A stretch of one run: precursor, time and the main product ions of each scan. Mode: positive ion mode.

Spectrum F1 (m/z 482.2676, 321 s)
75.0327 8
86.1029 5
92.0582 6
121.1062 6
128.0760 6
133.1075 4
147.1197 6
158.1016 13
162.1162 11
169.1387 9
169.1763 9
176.1119 35
177.1193 5
188.1479 15
199.1523 6
241.1589 26
245.1680 11
279.1757 5
289.1940 37
290.1938 5
317.1824 35
318.1862 6
335.1935 100
335.2431 4
336.1969 13
337.2572 4
353.2012 51
353.2506 7
354.2084 9
434.3268 5
435.3282 4
445.2296 5
446.3120 4
463.2369 12
463.3160 8
480.3175 5

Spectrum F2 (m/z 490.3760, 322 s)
85.0347 35
95.0908 2
107.0936 2
121.1037 2
123.1220 2
128.0739 2
130.0930 1
135.1217 3
144.1069 7
149.1008 2
153.1328 1
219.2135 2
237.2273 4
241.1480 2
255.1707 5
311.2623 3
329.2716 2
339.2562 15
340.2588 4
355.2689 3
411.2238 3
429.2375 4
431.2781 1
445.2267 4
446.2370 1
447.2451 8
448.2487 1
463.2369 10
464.2424 2
465.2562 19
466.2584 4
481.2506 3
483.2664 7
488.3045 2
488.3578 2
490.3763 100

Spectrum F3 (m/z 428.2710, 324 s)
85.0344 3
107.0908 3
119.0910 3
121.1065 2
133.1061 3
135.1212 2
145.1061 5
147.1219 6
159.1218 6
161.1368 5
173.1366 2
185.1364 2
199.1520 5
213.1678 7
215.1821 2
227.1477 3
227.1830 4
241.1995 2
245.1574 6
247.1729 5
254.2063 3
259.1733 3
261.1894 4
273.1877 3
319.2463 2
337.2560 4
355.2666 100
356.2698 26
357.2723 3
373.2771 12
374.2809 3
393.2127 5
411.2234 13
412.2252 4

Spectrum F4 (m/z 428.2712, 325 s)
107.0909 2
119.0908 2
133.1060 3
145.1062 5
147.1216 6
159.1219 6
161.1373 4
173.1371 2
185.1368 2
199.1523 5
213.1677 7
227.1475 2
227.1828 4
241.1995 2
245.1570 7
247.1734 5
254.2065 3
255.2122 3
259.1727 3
261.1883 3
273.1887 3
319.2458 2
337.2558 5
355.2661 100
356.2695 27
357.2722 3
373.2772 8
393.2130 4
411.2229 13
412.2270 4

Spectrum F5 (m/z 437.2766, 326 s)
107.0916 7
109.1081 8
119.0905 11
121.1081 5
125.1018 6
133.1059 7
147.1228 15
149.1008 8
159.1230 13
189.1273 6
199.1520 7
201.1643 5
204.1801 9
227.1866 8
245.1574 12
247.1717 10
254.2083 9
267.2072 15
276.2010 13
317.1806 7
335.1898 22
339.2355 10
353.2060 6
355.2195 6
355.2662 100
356.2677 21
357.2697 8
373.2764 6
407.1723 18
409.1858 52
410.1901 7
411.1814 6
427.1968 29
428.1969 7
429.2379 10
434.2891 9

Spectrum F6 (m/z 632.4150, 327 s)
213.1688 3
227.1833 2
245.1579 3
247.1729 2
299.1462 3
337.2561 5
355.2665 100
356.2700 27
357.2737 4
373.2770 19
374.2801 4
410.2625 3
428.2711 4
429.2355 6
447.2448 26
448.2484 6
465.2549 45
466.2595 12
467.2564 3
483.2649 8
484.2718 2

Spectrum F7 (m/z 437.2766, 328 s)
81.0771 11
85.0339 12
95.0911 12
107.0913 9
109.1046 11
119.0881 10
121.1079 16
131.0901 12
133.1077 12
135.1207 9
145.1027 9
147.1204 20
149.1022 8
159.1173 14
161.1359 13
204.1828 15
213.1665 10
267.2101 13
317.1830 15
335.1926 54
339.2285 9
353.2023 23
355.2667 100
356.2708 42
357.2795 9
381.3142 15
385.2770 11
407.1779 12
409.1837 42
411.2211 9
425.1847 9
427.1974 26
428.1949 10
429.2298 9
434.2926 18
435.1837 12

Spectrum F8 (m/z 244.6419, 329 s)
79.0606 11
81.0764 17
91.0604 19
93.0751 12
97.9733 32
105.0754 45
107.0914 35
115.9830 17
119.0908 19
131.0906 23
133.1066 14
143.0906 15
144.0973 13
145.1054 22
147.1217 15
149.0593 11
157.0217 13
157.1053 11
159.1218 19
161.0785 13
169.0749 22
170.0824 49
176.0827 12
177.0906 16
183.0912 17
185.0536 15
190.0980 15
196.0988 19
197.1104 13
203.0627 17
203.1071 11
206.1194 27
215.1236 28
224.1293 100
233.1345 19
239.1824 16

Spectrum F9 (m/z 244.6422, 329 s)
79.0603 17
81.0762 27
91.0595 31
93.0758 25
95.0909 18
97.9730 47
105.0752 51
107.0914 55
115.9840 17
119.0908 26
131.0906 24
133.1063 17
143.0908 22
145.1064 25
147.1213 22
157.1059 18
159.1215 21
161.0779 16
169.0746 25
170.0828 58
171.1217 16
176.0838 22
183.0876 17
185.0531 21
190.0971 16
196.0988 33
197.1102 18
199.1532 16
203.0638 34
203.1063 23
206.1186 46
215.1258 32
217.0807 17
224.1297 100
233.1366 22
239.1846 16

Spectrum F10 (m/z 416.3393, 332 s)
85.0345 62
93.0787 7
95.0918 10
105.0764 6
107.0921 11
109.1065 6
119.0914 9
121.1058 12
123.1230 7
133.1053 9
135.1228 10
144.1060 20
145.1058 10
147.1204 11
149.1359 8
157.1043 6
159.1211 21
161.1379 15
163.1534 7
171.1209 6
173.1380 9
175.1553 6
185.1380 10
189.1637 7
213.1689 9
215.1828 8
227.1859 9
255.2142 10
339.2567 13
340.2617 6
355.2670 10
357.2841 11
373.2782 6
397.3110 19
411.2214 10
416.3405 100

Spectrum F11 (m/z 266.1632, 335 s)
81.0761 7
91.0602 13
93.0747 8
97.9718 14
105.0754 24
107.0916 21
115.9817 10
119.0913 11
131.0889 14
144.0980 11
145.1041 11
147.1209 8
150.0650 8
157.0217 7
157.1078 9
159.1218 9
160.0683 9
161.0756 8
167.0418 7
169.0744 15
170.0824 22
174.0861 9
175.0315 11
176.0838 11
177.0894 10
183.0882 15
184.0956 7
190.0965 8
191.1066 7
196.0940 9
197.1094 19
203.1078 10
206.1190 29
215.1235 30
224.1293 100
233.1347 27

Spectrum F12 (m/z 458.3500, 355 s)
81.0764 7
85.0343 53
86.0365 5
95.0900 8
107.0904 7
109.1054 8
119.0919 5
121.1066 7
123.1213 11
133.1083 6
135.1220 15
144.1071 11
145.1070 5
148.0634 6
149.0992 26
149.1371 9
151.0790 6
159.1208 5
161.1369 6
175.1534 9
189.1311 5
233.2313 8
251.2414 9
277.2195 7
315.2571 24
316.2616 9
353.2715 13
367.2258 5
368.2225 7
381.2651 6
414.2728 8
415.2852 7
429.2473 5
441.3497 5
456.3351 15
458.3497 100

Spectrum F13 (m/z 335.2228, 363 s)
109.1091 4
121.1072 5
123.0848 4
135.0846 7
135.1213 5
136.0575 4
145.1095 7
151.0805 100
152.0836 10
165.0979 4
177.0959 6
191.1122 12
205.1281 4
333.2075 4
335.2232 18

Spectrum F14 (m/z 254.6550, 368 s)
79.0605 23
81.0760 37
91.0598 26
93.0757 44
95.0911 57
97.9730 29
105.0746 41
107.0905 65
109.1064 24
119.0901 41
121.1060 36
123.0447 31
130.0515 51
143.0592 42
144.0674 29
147.1220 32
150.0687 32
164.0836 25
170.0835 51
171.0909 23
177.0897 38
178.0972 32
184.0988 32
185.0544 23
191.1062 24
193.0452 24
197.1062 24
199.0669 25
203.0635 27
207.1251 26
216.1322 24
217.0787 44
225.1374 100
239.1019 35
251.0978 35
253.1157 27

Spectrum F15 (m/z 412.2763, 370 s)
81.0769 6
95.0904 7
105.0743 7
107.0907 8
109.1064 14
119.0914 6
121.1073 8
133.1073 8
135.1216 14
145.1062 5
147.1214 16
149.1378 17
159.1235 7
161.1371 16
163.1528 12
175.1529 8
187.1519 5
189.1677 6
195.1399 8
201.1675 6
209.1592 4
211.1506 5
215.1826 13
221.1587 6
229.1993 5
235.1741 4
243.2139 6
247.1734 16
249.1875 6
261.1899 9
275.2048 13
339.2689 7
355.2657 5
357.2814 100
358.2850 23
395.2311 17

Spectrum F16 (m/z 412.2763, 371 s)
81.0762 7
84.0876 6
93.0751 6
95.0918 8
105.0755 6
107.0908 7
109.1060 9
119.0913 6
121.1065 10
130.0924 7
133.1067 13
135.1217 17
147.1190 18
149.1378 11
159.1207 7
161.1369 12
163.1529 10
173.1379 6
175.1535 10
187.1540 7
189.1659 8
195.1434 11
201.1684 11
215.1836 15
221.1577 6
229.2007 6
235.1713 6
243.2149 7
247.1739 16
275.2031 9
339.2708 7
355.2669 6
357.2822 100
358.2852 25
395.2288 15
396.2325 7

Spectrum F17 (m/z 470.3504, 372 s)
81.0759 4
85.0343 46
93.0752 4
95.0917 5
107.0909 5
109.1062 5
119.0909 4
121.1057 16
123.1220 4
131.0898 3
133.1063 5
135.1222 15
144.1074 13
145.1072 6
147.1217 8
149.1000 3
149.1373 7
161.1376 6
163.1171 4
165.1324 4
175.1521 4
231.2176 3
241.1987 4
259.2112 7
277.2200 35
278.2249 7
361.2385 9
362.2435 3
379.2507 10
380.2558 3
413.2357 4
431.2449 3
447.2487 4
449.2603 3
468.2838 3
470.3512 100

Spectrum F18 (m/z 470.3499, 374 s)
81.0767 6
85.0344 66
93.0748 6
95.0913 8
107.0926 5
109.1064 7
121.1054 17
123.0883 5
133.1059 11
135.1213 14
137.1012 4
144.1068 16
145.1051 6
147.1213 7
149.1003 4
149.1367 7
159.1223 6
161.1394 5
165.1326 4
173.1390 5
175.1505 7
184.0804 5
249.2285 5
259.2088 8
277.2213 28
278.2235 11
306.2855 5
361.2374 9
379.2478 12
431.2494 8
447.2352 6
449.2525 8
467.2722 6
467.3148 7
468.2828 5
470.3501 100

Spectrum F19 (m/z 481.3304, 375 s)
149.1003 3
184.0774 9
306.2824 100
307.2854 39
308.2903 4
397.2720 3
437.2666 3
481.3309 53

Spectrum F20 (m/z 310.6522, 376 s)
79.0608 5
81.0761 6
91.0603 5
95.0918 7
105.0764 9
119.0920 6
123.0487 34
131.0909 8
133.1040 5
135.1205 6
145.1063 12
147.1210 12
149.1376 6
159.1229 16
161.1391 7
184.0092 9
185.1348 6
186.0268 22
199.1488 9
202.0209 21
204.0360 12
213.1682 13
220.0331 29
221.0421 6
222.0468 22
230.0155 34
238.0414 27
239.1839 11
240.0602 19
248.0260 60
249.0262 7
254.2065 5
261.1866 5
266.0365 100
267.0392 8
284.0496 13

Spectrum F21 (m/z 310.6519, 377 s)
105.0748 11
107.0903 11
109.1063 6
119.0902 11
123.0477 37
131.0920 9
133.1080 9
143.0916 9
145.1064 15
146.1132 6
147.1213 14
157.1049 6
159.1240 12
161.1381 11
171.1225 10
184.0109 18
186.0272 23
199.1518 14
202.0222 41
204.0392 29
213.1703 9
220.0325 41
222.0457 21
223.0523 6
227.1435 6
227.1812 7
230.0152 44
238.0431 45
239.1819 15
240.0577 28
248.0267 94
249.0311 11
254.2092 6
266.0377 100
267.0396 11
284.0492 15

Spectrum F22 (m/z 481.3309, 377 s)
149.1003 3
184.0776 5
306.2827 100
307.2859 33
308.2888 4
337.2760 3
397.2762 3
437.2713 4
450.2647 3
479.2839 2
481.3311 53

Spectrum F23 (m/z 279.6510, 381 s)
79.0605 7
81.0767 12
86.1032 13
93.0756 10
95.0918 6
97.9732 6
104.1116 13
105.0755 10
110.9800 8
112.9957 13
118.9257 20
119.0871 8
125.0045 53
128.9917 9
131.0058 12
133.1070 8
135.9307 6
136.9355 16
139.0372 13
147.0020 11
149.0165 8
154.9471 28
161.1358 8
162.0852 8
162.9505 19
166.0664 19
172.9597 10
180.9619 23
181.0342 18
184.0775 100
185.0835 5
198.9731 18
216.1253 5
216.9845 15
225.1371 13
240.1029 43

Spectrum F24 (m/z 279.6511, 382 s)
79.0597 7
81.0759 13
86.1024 13
95.0914 11
98.9883 8
104.1123 20
105.0743 9
107.0927 15
109.1052 6
110.9774 8
112.9959 20
118.9261 7
121.1051 14
125.0050 38
135.1223 14
136.9351 38
139.0365 7
147.0013 8
154.9442 19
162.9509 22
166.0663 14
167.0403 6
170.0849 9
172.9587 20
180.9632 14
181.0300 13
184.0777 100
185.0537 8
198.9703 18
210.9709 10
216.9839 9
225.1362 7
234.1414 9
240.1033 23
241.1092 7
257.1089 14

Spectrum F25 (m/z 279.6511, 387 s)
79.0603 3
81.0754 4
86.1022 15
95.0926 5
98.9878 5
104.1120 54
105.1153 3
109.1071 4
112.9965 27
118.9253 11
125.0048 29
131.0068 20
135.9292 4
136.9361 31
139.0358 6
149.0177 11
154.9470 20
162.9513 20
163.0205 5
163.9579 3
166.0674 9
172.9570 12
180.9613 26
181.0313 4
184.0774 100
185.0799 3
190.9650 7
192.9614 11
198.9716 22
210.9712 12
216.9830 15
228.9820 15
240.0343 4
240.1024 6
244.0316 3
258.0446 5

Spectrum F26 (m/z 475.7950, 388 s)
104.1116 11
107.0911 4
121.1066 9
123.1232 3
133.1064 6
145.1059 4
149.0994 12
151.0812 3
165.0962 6
184.0773 16
189.1327 9
191.1115 5
195.0066 5
203.1465 3
205.1289 3
240.1032 4
271.1407 4
280.1482 10
289.1603 5
306.2825 100
307.2842 11
319.2014 4
335.1915 5
337.2136 6
337.2784 16
413.2312 9
417.2401 3
431.2483 10
438.3026 5
439.2736 4
447.2389 4
449.2597 9
456.2923 3
473.2910 3
473.3569 9
475.7890 4

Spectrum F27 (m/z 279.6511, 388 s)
81.0761 10
86.1030 24
91.0594 3
93.0760 4
95.0897 8
98.9885 3
104.1124 58
105.1174 5
109.1070 3
112.9957 25
118.9257 8
125.0047 32
131.0060 15
133.1063 3
136.9356 25
139.0362 11
149.0147 6
154.9464 22
162.9522 18
163.0207 4
166.0674 10
172.9577 14
180.9622 33
181.9688 3
184.0771 100
190.9664 10
192.9608 9
198.9721 23
210.9726 12
216.9830 19
217.9909 4
226.0153 3
228.9827 8
240.0337 5
240.1045 6
258.0436 4

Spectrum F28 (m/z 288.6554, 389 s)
121.1044 3
125.0059 3
135.0846 3
154.9461 3
161.1368 3
172.9558 3
184.0775 9
209.0880 5
218.0606 8
233.0856 100
234.0891 14
256.0059 4

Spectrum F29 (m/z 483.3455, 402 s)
95.0924 1
149.0989 1
184.0790 1
308.2973 13
309.3021 5
313.2777 1
333.2420 1
335.1904 1
353.2072 1
397.2802 1
463.2898 1
465.3335 1
481.2396 1
481.3312 23
483.3456 100

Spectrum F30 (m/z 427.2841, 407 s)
81.0754 2
85.0343 14
86.0406 2
93.0744 2
109.1065 4
121.1093 2
123.1219 4
131.0887 3
137.1370 2
144.1033 3
147.1207 3
149.1010 37
149.1356 2
150.1055 4
151.0785 2
161.1398 2
165.0951 2
167.0476 2
173.1330 2
175.1191 4
184.0781 13
189.1305 14
191.1107 2
203.1478 4
240.1017 2
281.1597 2
290.1679 2
296.0618 2
337.2082 22
338.2093 6
339.2197 5
355.2174 20
356.2229 8
424.3458 14
425.3476 8
427.2845 100

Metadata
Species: Mus musculus
Acquired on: impact
Treatment: uninfected control
Time: day 21 post-infection
Latitude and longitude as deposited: 32.84 N, 117.26 W
Extract: 50% methanol
Health: healthy
Material: feces
Infection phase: post
Method: LC-MS C18 positive ESI, maXis Impact
